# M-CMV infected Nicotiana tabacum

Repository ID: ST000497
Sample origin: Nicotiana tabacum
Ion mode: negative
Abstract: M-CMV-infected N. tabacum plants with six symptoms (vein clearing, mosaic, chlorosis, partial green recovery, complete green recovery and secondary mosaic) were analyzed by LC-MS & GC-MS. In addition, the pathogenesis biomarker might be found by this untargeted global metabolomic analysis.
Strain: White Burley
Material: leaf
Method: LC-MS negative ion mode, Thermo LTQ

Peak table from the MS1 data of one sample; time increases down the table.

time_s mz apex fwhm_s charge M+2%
130 625.2 1.8e4 3 - -
130 201.2 6.2e3 2 1 -
130 208.1 1.5e6 2 1 2
130 417.0 2.5e5 2 1 5
130 625.8 7.0e4 2 1 -
130 648.4 1.5e4 2 1 18
130 439.3 1.1e4 2 1 16
130 254.1 1.1e4 2 - -
130 939.5 6.8e3 3 - -
130 664.5 6.3e3 2 1 9
131 207.1 1.2e5 3 - -
131 415.4 6.5e3 2 - -
132 203.1 1.9e4 2 1 -
134 247.0 7.5e3 2 - -
135 159.0 7.5e3 2 - -
136 307.1 8.2e3 2 1 -
136 351.2 8.2e3 2 1 8
137 368.0 1.6e4 2 1 4
140 215.1 6.0e3 2 - -
141 307.2 8.6e3 2 - -
141 279.1 6.0e3 3 1 -
144 367.9 2.5e4 2 1 4
145 299.1 1.7e4 2 1 -
146 337.1 9.8e3 2 1 6
148 421.1 7.2e3 2 1 -
150 351.1 4.3e4 2 1 4
155 126.1 3.1e4 2 1 -
155 467.2 9.1e3 2 - -
155 125.1 6.2e3 2 - -
159 342.2 1.1e4 2 1 -
161 319.0 3.9e4 2 1 4
164 261.1 2.0e4 1 1 4
165 319.0 2.0e4 2 1 5
165 175.0 7.9e3 2 1 -
166 683.1 6.3e3 2 - -
167 144.9 1.9e4 43 - -
167 472.3 1.1e4 2 1 9
170 203.0 1.1e4 3 1 -
171 171.0 2.0e4 5 - -
175 686.4 1.8e4 2 1 8
